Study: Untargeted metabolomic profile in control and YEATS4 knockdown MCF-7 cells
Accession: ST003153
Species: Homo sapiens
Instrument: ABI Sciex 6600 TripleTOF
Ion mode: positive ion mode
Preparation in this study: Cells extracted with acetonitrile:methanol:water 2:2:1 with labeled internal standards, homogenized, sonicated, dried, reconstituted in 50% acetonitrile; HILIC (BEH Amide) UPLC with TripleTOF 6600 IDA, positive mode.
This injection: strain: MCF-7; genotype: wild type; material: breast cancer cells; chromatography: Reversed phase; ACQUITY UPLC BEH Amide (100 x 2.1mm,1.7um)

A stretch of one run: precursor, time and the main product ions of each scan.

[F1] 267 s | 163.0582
very strong (> 70 %): [58.995 102.970]
strong (30–70 %): [45.036 76.031 85.049 42.036 57.055 83.050 86.993 91.057 100.022 103.959 131.966 135.061]

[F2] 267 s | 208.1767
very strong (> 70 %): [208.174]
strong (30–70 %): [193.149 84.995]
medium (10–30 %): [74.061 113.006 126.027 192.152]
weak (≤ 10 %): [43.023 57.070 69.069 82.017 93.988 112.006 120.085]

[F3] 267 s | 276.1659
very strong (> 70 %): [98.979]
strong (30–70 %): [86.100 173.137]
medium (10–30 %): [60.046 85.033 128.110]
weak (≤ 10 %): [54.983 73.071 99.973 101.910 102.970 113.988 131.961 138.027]

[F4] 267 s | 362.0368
very strong (> 70 %): [214.961 260.972 270.983 172.948]
strong (30–70 %): [154.939 231.083 98.981 190.003 213.092 220.926]
medium (10–30 %): [86.100 105.050 130.108 147.082]

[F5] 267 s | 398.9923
very strong (> 70 %): [256.975]
medium (10–30 %): [286.041 270.969 70.067 184.948 250.101 268.020 358.136]
weak (≤ 10 %): [86.099 98.979 102.058 108.114 132.082 155.075]

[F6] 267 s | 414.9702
very strong (> 70 %): [256.975]
medium (10–30 %): [312.069]
weak (≤ 10 %): [70.069 169.142 197.136 216.172 270.063 275.004 286.034 289.048 314.075 326.881 357.123 55.911]

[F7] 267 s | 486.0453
very strong (> 70 %): [328.050]
strong (30–70 %): [486.039]
medium (10–30 %): [256.978 312.933 346.066 384.966]
weak (≤ 10 %): [86.089 132.105 162.139 180.879 206.943 214.951 270.964 286.048]

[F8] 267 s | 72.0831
very strong (> 70 %): [72.083]
strong (30–70 %): [43.950 46.947 48.674 41.005 42.010 47.920 54.032 54.761 57.063 58.379 59.209 59.496 60.208]

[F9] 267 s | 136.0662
very strong (> 70 %): [119.037]
strong (30–70 %): [136.067]
medium (10–30 %): [94.041 92.025 109.013]
weak (≤ 10 %): [45.056 55.030 65.041 67.032 44.052 77.017 82.043 89.914 91.064]

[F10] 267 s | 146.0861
very strong (> 70 %): [86.063]
weak (≤ 10 %): [43.019 69.037 87.048 45.035 44.013 72.081 68.055 61.014]

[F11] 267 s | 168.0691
very strong (> 70 %): [120.085]
strong (30–70 %): [86.061 103.058 105.064 122.097 45.036]
medium (10–30 %): [67.055 79.059 84.999 94.070 113.006 121.091 43.019 53.041]

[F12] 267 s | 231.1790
very strong (> 70 %): [185.172]
strong (30–70 %): [98.979 56.964 99.981 231.182]
medium (10–30 %): [58.066 54.988 71.953 77.037 80.976 84.083 86.065 105.065 120.083]

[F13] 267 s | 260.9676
very strong (> 70 %): [98.979]
medium (10–30 %): [99.983 102.970 86.095 140.014 141.052 260.965]
weak (≤ 10 %): [56.968 69.056 72.083 74.009 82.997 84.083 85.034]

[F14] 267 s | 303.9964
very strong (> 70 %): [98.978]
strong (30–70 %): [111.120 172.948 215.964]
medium (10–30 %): [69.087 84.079 86.093 97.115 102.969 104.993 109.104 110.069 113.940 129.116]

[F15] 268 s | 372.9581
very strong (> 70 %): [256.971 214.963]
strong (30–70 %): [244.027 98.976 332.041]
medium (10–30 %): [123.092 248.014 270.053 274.981 312.931 314.070 49.943 67.961 86.965]

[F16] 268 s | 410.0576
very strong (> 70 %): [328.051]
medium (10–30 %): [214.963 252.063]
weak (≤ 10 %): [132.107 149.026 346.071 204.046 256.966 369.091 86.100 102.041 191.961 196.951 198.977]

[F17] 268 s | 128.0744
very strong (> 70 %): [86.063]
strong (30–70 %): [69.034 82.067 40.944 42.993 45.984 49.983 55.056 56.050 60.010 67.932 69.925 70.068 74.012]

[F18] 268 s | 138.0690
very strong (> 70 %): [94.067 92.051]
medium (10–30 %): [53.041 78.034 93.058 96.058 42.039 43.018 65.043 67.031 136.044]
weak (≤ 10 %): [46.918 48.035 56.040]

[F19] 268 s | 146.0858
very strong (> 70 %): [86.061]
weak (≤ 10 %): [69.037 43.018 87.048 45.035 41.039 44.017 70.069 118.070]

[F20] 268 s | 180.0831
very strong (> 70 %): [56.966]
strong (30–70 %): [45.034 86.065]
medium (10–30 %): [96.062 120.082 69.035 97.996 107.072 110.063 137.082 138.071 163.069 42.027 56.064]

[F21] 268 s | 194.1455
very strong (> 70 %): [88.075]
strong (30–70 %): [70.067 98.981 122.098]
medium (10–30 %): [44.051 81.026 82.950 96.052 100.026 106.068 112.030 120.083 161.031 176.063]

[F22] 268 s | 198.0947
very strong (> 70 %): [138.070 96.058]
strong (30–70 %): [98.978]
weak (≤ 10 %): [110.073 156.078 71.951 54.985 69.047 120.057]

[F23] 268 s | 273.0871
very strong (> 70 %): [96.058 138.071]
strong (30–70 %): [98.978]
medium (10–30 %): [56.963 141.988 196.952]
weak (≤ 10 %): [54.985 62.983 82.999 84.961 87.106 98.002 100.980 110.070]

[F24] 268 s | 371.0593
very strong (> 70 %): [286.041]
strong (30–70 %): [268.030 98.978 129.058 256.982]
medium (10–30 %): [70.063 101.062 111.047 197.162 198.985 214.961 226.957 312.086 330.036]

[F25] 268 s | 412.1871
very strong (> 70 %): [286.039]
medium (10–30 %): [182.089 136.079 60.045 213.092 371.059 116.073 126.057 169.067 223.120 268.032 269.121 270.021 329.049]

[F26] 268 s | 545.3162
very strong (> 70 %): [258.117]
strong (30–70 %): [240.106 357.195]
medium (10–30 %): [329.192 428.226 503.983 504.188 269.121 339.196 432.278 459.928]
weak (≤ 10 %): [72.079 114.062 157.102]

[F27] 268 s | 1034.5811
very strong (> 70 %): [258.117]
strong (30–70 %): [201.948 357.195 373.260 382.411 382.843 416.305 420.984 428.241 479.539 485.036 503.987 637.623 670.740]

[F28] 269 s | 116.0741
very strong (> 70 %): [70.068]
medium (10–30 %): [60.059 40.987 44.016 44.904 46.927 48.925 52.002 53.048 57.032 64.987 68.053 69.052 71.034]

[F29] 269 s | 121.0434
very strong (> 70 %): [104.062 78.044]
strong (30–70 %): [41.039 103.058 43.055 92.065 119.067]
medium (10–30 %): [42.037 59.070 60.061 64.929 66.042 70.073 77.044]

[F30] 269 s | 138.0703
very strong (> 70 %): [92.051 96.058 94.068]
strong (30–70 %): [65.042 68.055]
medium (10–30 %): [53.028 67.059 69.045 77.004 78.034 93.062 103.143 110.070 113.126]

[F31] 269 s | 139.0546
very strong (> 70 %): [93.046 56.966]
strong (30–70 %): [121.043 66.034]
medium (10–30 %): [95.065]
weak (≤ 10 %): [68.050 41.041 97.041 109.076 139.057 44.997 55.016 69.047 70.022]

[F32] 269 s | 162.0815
very strong (> 70 %): [84.047]
strong (30–70 %): [56.049]
weak (≤ 10 %): [41.039 93.045 116.077 99.048 102.061 102.973 118.088]

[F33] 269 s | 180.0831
very strong (> 70 %): [56.966 96.058]
strong (30–70 %): [70.064 138.070]
medium (10–30 %): [45.035 106.068 137.110 42.012 43.025 52.924 57.955 72.081 97.996 98.976]

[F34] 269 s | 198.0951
very strong (> 70 %): [96.058 138.070]
medium (10–30 %): [98.978]
weak (≤ 10 %): [110.075 69.047 156.082 120.060 54.985]

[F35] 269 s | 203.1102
very strong (> 70 %): [138.070 96.058]
medium (10–30 %): [98.979]
weak (≤ 10 %): [83.002 101.010 84.047 111.010 119.069 120.077 157.043 71.953 84.995 102.968 110.073]

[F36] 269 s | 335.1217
very strong (> 70 %): [335.119]
strong (30–70 %): [289.111]
medium (10–30 %): [204.038 128.059 176.076 91.056 160.045]
weak (≤ 10 %): [174.063 100.039 159.102 186.030 56.968 67.978 70.064]

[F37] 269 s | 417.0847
very strong (> 70 %): [417.085]
strong (30–70 %): [335.124 214.961]
medium (10–30 %): [176.073 128.056 218.781 275.016 286.034 289.122 357.112]
weak (≤ 10 %): [44.958 49.895 91.053 98.975]

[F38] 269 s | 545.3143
very strong (> 70 %): [258.123 357.189]
strong (30–70 %): [504.198]
medium (10–30 %): [214.815 240.110 315.182 329.194 398.265 428.235 485.079 504.002 61.979 72.079 102.032]

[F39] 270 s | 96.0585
very strong (> 70 %): [42.036]
strong (30–70 %): [41.040 42.965 45.978 50.017 50.930 52.036 52.951 54.042 55.049 61.082 62.084 64.069 64.912]

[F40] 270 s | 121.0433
very strong (> 70 %): [104.061]
strong (30–70 %): [41.041 43.055 77.036 78.042 92.058 81.045 91.059]
medium (10–30 %): [53.029 54.039 59.071 75.020 93.023 103.097]

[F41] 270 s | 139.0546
very strong (> 70 %): [93.049 56.965]
strong (30–70 %): [66.035 121.044]
medium (10–30 %): [68.050 95.065 69.042]
weak (≤ 10 %): [98.895 41.038 44.987 55.018 65.044 81.047 97.044]

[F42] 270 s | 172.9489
very strong (> 70 %): [112.926 86.099]
medium (10–30 %): [44.052 69.069 93.047]
weak (≤ 10 %): [56.967 58.064 67.953 72.937 83.971 92.938 100.115 101.061 105.855]

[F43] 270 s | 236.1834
very strong (> 70 %): [120.086]
strong (30–70 %): [124.063 154.076 72.081 86.100 142.073 148.024]
medium (10–30 %): [55.026 57.068 60.941 79.059 81.038 82.017 85.012]

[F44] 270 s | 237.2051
very strong (> 70 %): [125.073]
strong (30–70 %): [108.044 122.076]
medium (10–30 %): [81.049 98.976 107.063 124.089 129.044 57.070 72.081 76.062 102.017 105.031 120.086]

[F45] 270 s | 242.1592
very strong (> 70 %): [98.979]
medium (10–30 %): [99.977]
weak (≤ 10 %): [141.043 83.064 54.984 56.968 71.953 101.951 116.988 71.005 85.005 95.061 101.010 107.053]

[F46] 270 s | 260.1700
very strong (> 70 %): [98.976]
medium (10–30 %): [84.047]
weak (≤ 10 %): [86.099 83.061 130.053 132.105 147.080 158.997 54.985 197.138 41.039 44.052 69.070 101.079]

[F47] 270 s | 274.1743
very strong (> 70 %): [98.978]
strong (30–70 %): [71.051]
medium (10–30 %): [86.100 214.096 111.006 168.096 83.002 84.042 85.034 100.029 100.979 101.973 113.067 142.061]

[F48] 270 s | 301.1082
very strong (> 70 %): [123.057 170.057]
strong (30–70 %): [98.975]
medium (10–30 %): [124.047 188.063 56.966 83.978 130.938 140.047 153.028 174.937 196.954 199.990 214.103]

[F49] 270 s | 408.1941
very strong (> 70 %): [170.053 180.112 198.009 253.131 301.109 304.040]
strong (30–70 %): [82.981 87.073 98.974 123.061 130.103 140.047 153.021 185.065]

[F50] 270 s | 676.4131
very strong (> 70 %): [357.195]
strong (30–70 %): [428.226 158.091 263.913 329.176 432.252 466.831 527.439 549.754 572.860 616.155 617.024 630.202 650.143]

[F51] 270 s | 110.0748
very strong (> 70 %): [61.077 78.075 40.039 40.935 42.034 48.924 51.048 55.926 56.054 64.047 65.040 65.964 67.019 69.046]

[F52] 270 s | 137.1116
very strong (> 70 %): [94.067 120.042]
medium (10–30 %): [67.059 89.085 93.048 121.075 40.013 40.999 44.050 45.062 46.071 47.046 55.030 58.033]

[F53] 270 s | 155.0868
very strong (> 70 %): [95.069]
strong (30–70 %): [68.052 109.080 82.053 83.064 110.091 141.963]
medium (10–30 %): [58.987 69.958 94.064 95.922 96.072 97.066 111.098]

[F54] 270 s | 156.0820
very strong (> 70 %): [110.075]
strong (30–70 %): [83.062 56.050]
medium (10–30 %): [56.964 70.957 72.938 93.050 55.934 68.051 82.053 91.060 118.066]
weak (≤ 10 %): [55.057 67.038]

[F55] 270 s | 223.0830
very strong (> 70 %): [98.976]
medium (10–30 %): [99.979]
weak (≤ 10 %): [82.998 149.026 70.066 102.970 141.042 62.912 84.032 95.058 110.076 112.055 119.024 120.082]

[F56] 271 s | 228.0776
very strong (> 70 %): [98.976]
strong (30–70 %): [126.041 182.066 65.040 114.957 159.015 165.062 166.071 183.076 184.042 186.024]
medium (10–30 %): [43.055 56.971 69.033]

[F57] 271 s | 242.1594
very strong (> 70 %): [98.976]
medium (10–30 %): [99.980 141.048]
weak (≤ 10 %): [83.062 101.010 111.004 196.151 228.072 46.941 71.961 72.083 75.047 84.085 101.950]

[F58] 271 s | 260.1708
very strong (> 70 %): [98.976]
medium (10–30 %): [86.097 84.045]
weak (≤ 10 %): [83.062 132.105 56.049 101.075 130.050 196.149 197.138 54.987 71.953 100.880 112.926]

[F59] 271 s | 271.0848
very strong (> 70 %): [98.976]
medium (10–30 %): [170.053 153.026]
weak (≤ 10 %): [56.965 230.082 140.039 110.978 152.076 84.962 116.989 124.045 188.065 212.068 54.988]

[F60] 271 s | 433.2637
very strong (> 70 %): [98.976]
strong (30–70 %): [260.203 86.099 244.033 129.105 130.092 170.053]
medium (10–30 %): [147.119 286.041 304.057 332.039 392.105 433.264 56.966]

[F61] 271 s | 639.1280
very strong (> 70 %): [481.129 557.123]
strong (30–70 %): [433.120 433.278 579.110 94.079 147.123 155.962 185.168 244.020 311.816 328.030 347.050 401.697]

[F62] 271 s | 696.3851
very strong (> 70 %): [621.354]
strong (30–70 %): [508.271 696.382 403.217 593.354 603.347 627.577]
medium (10–30 %): [112.839 142.989 173.111 176.136 194.025 211.033 238.024]

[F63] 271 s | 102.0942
very strong (> 70 %): [58.070 41.040 58.982]
strong (30–70 %): [42.035 43.020 46.995]
medium (10–30 %): [44.982 59.963 63.930 68.943 74.012 84.064 84.993 87.016]

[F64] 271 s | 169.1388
very strong (> 70 %): [134.063]
strong (30–70 %): [96.046]
medium (10–30 %): [98.050 152.075 56.966 78.035 82.917 83.983 123.072 169.138]
weak (≤ 10 %): [45.035 55.977 57.075 58.052]

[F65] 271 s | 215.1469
very strong (> 70 %): [70.067]
medium (10–30 %): [98.978]
weak (≤ 10 %): [154.937 112.924]

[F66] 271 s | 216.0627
very strong (> 70 %): [70.067]
strong (30–70 %): [71.069 98.978]
weak (≤ 10 %): [56.966 84.999 99.980 142.961 154.939 56.036 86.097 101.906 108.058 112.930 115.059]

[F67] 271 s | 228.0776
very strong (> 70 %): [228.074]
medium (10–30 %): [56.964 182.068 183.080 70.068 71.073 98.979 126.046 127.050 127.954 158.031 166.076 171.037 210.067]

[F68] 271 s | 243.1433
very strong (> 70 %): [98.975]
strong (30–70 %): [100.977 99.979]
medium (10–30 %): [102.973 156.013 214.961 228.077 71.950 84.047 112.902 123.094 125.948 142.043 153.082]

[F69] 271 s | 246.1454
very strong (> 70 %): [85.031]
strong (30–70 %): [98.978 103.008 72.081 86.103 144.109 198.979]
medium (10–30 %): [44.047 54.965 56.953 67.961 70.998 81.995 82.985]

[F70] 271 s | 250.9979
very strong (> 70 %): [223.982]
strong (30–70 %): [59.050 196.966]
medium (10–30 %): [101.951 66.953 83.980 86.098 98.985 107.088 124.002 147.034 173.039 190.915 210.012]

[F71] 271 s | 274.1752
very strong (> 70 %): [71.050]
strong (30–70 %): [86.097]
medium (10–30 %): [85.031 98.976 168.093 214.099 56.966 83.000 97.069 111.007 215.089 274.175]
weak (≤ 10 %): [43.949 44.071]

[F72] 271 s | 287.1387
very strong (> 70 %): [154.937]
strong (30–70 %): [71.050 111.007 112.012 120.026 156.040 53.919 81.997 84.998 98.972 102.956 106.929 124.042 132.061]

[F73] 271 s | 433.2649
very strong (> 70 %): [86.100 244.024 286.039]
strong (30–70 %): [129.111 173.100 260.212 320.029]
medium (10–30 %): [113.057 113.840 130.097 134.968 146.068 147.119 156.970]

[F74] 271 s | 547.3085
very strong (> 70 %): [283.187 311.178]
strong (30–70 %): [212.113 354.226 382.211]
medium (10–30 %): [244.020 265.177 329.054 512.277 86.100 102.000 127.101 146.193 155.081]

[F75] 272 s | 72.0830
very strong (> 70 %): [42.035]
strong (30–70 %): [55.960 43.940 45.940 51.674 52.836 54.929 57.060 57.389 57.924 58.086 58.290 59.113 59.235]

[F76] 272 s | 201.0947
very strong (> 70 %): [98.978]
strong (30–70 %): [99.982 155.051]
medium (10–30 %): [83.002 119.070 71.951 120.080 54.987 111.004 128.963 154.050]
weak (≤ 10 %): [59.933 92.059 100.959]

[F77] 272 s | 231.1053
very strong (> 70 %): [84.046]
strong (30–70 %): [130.054 98.975]
medium (10–30 %): [82.998 85.034 99.980 43.020 101.076]
weak (≤ 10 %): [54.989 71.956 79.984 96.982 102.062 110.976]

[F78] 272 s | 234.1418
very strong (> 70 %): [83.052 98.977 111.046 123.063 155.072]
strong (30–70 %): [45.035 73.029 84.045 102.973 130.068 132.107 150.135 158.016 170.128]

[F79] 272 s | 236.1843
very strong (> 70 %): [120.083]
strong (30–70 %): [72.086 86.099 110.084 124.067 170.051 66.010 82.014 83.004 84.055 103.056 111.049 122.095 123.072]

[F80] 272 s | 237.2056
very strong (> 70 %): [125.073]
strong (30–70 %): [108.047 146.063]
medium (10–30 %): [53.041 57.980 86.099 98.978 128.050 158.948 174.057 43.019 56.008 80.911 81.048]

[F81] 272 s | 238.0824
very strong (> 70 %): [174.083]
strong (30–70 %): [56.965 80.052 84.043 87.051 110.059 125.074 155.985 177.883 196.931 56.052 57.071 59.051 82.051]

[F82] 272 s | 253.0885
very strong (> 70 %): [98.977]
strong (30–70 %): [56.966 125.052 140.044 171.061 55.977 92.877 97.999 102.061 108.017 111.975 118.085 123.029 124.118]

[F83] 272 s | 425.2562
very strong (> 70 %): [116.075 70.066 213.135 384.153]
medium (10–30 %): [72.087 79.938 98.128 110.994 113.967 120.083 132.108 136.082 141.075 171.989]

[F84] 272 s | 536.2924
very strong (> 70 %): [281.057]
strong (30–70 %): [415.050 536.298]
medium (10–30 %): [155.081 268.177 269.126 341.031 503.135 147.070 221.093 132.108 223.072 299.074 326.980]

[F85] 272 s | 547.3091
very strong (> 70 %): [283.191 382.219]
strong (30–70 %): [311.186 212.109]
medium (10–30 %): [70.066 354.237 129.114 155.090 261.128 325.186 487.047 488.118 501.302 536.239]

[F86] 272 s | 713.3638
very strong (> 70 %): [530.268 677.337 429.216]
strong (30–70 %): [283.191 328.158 346.166 447.241 512.255 548.272]
medium (10–30 %): [175.112 203.104 209.090 212.115 267.145]

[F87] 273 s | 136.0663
very strong (> 70 %): [119.040]
strong (30–70 %): [136.069 92.028]
medium (10–30 %): [94.045]
weak (≤ 10 %): [67.032 77.014 82.044 91.055 109.017 45.056 54.001 55.029 65.041 72.006]

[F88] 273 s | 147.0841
very strong (> 70 %): [84.085]
strong (30–70 %): [64.929 119.035]
medium (10–30 %): [91.056 102.933 119.897 44.052 56.047 60.083 67.058 68.905 82.042 85.011 88.045]

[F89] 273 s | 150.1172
very strong (> 70 %): [61.011]
strong (30–70 %): [56.051]
weak (≤ 10 %): [74.024 87.029 70.066 84.046 102.056 104.055 44.980 44.052 85.032 42.035 45.987 72.005]

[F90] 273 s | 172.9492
very strong (> 70 %): [112.926 86.099]
strong (30–70 %): [61.012 56.051 74.023]
medium (10–30 %): [57.015 70.069 87.027 98.986 130.940 53.040 69.016 72.938 81.076]

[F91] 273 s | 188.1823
very strong (> 70 %): [72.083]
strong (30–70 %): [118.068 100.083]
medium (10–30 %): [102.931 58.067 84.081 98.964 114.099 143.080 144.087 146.923 170.064]
weak (≤ 10 %): [43.019 44.052]
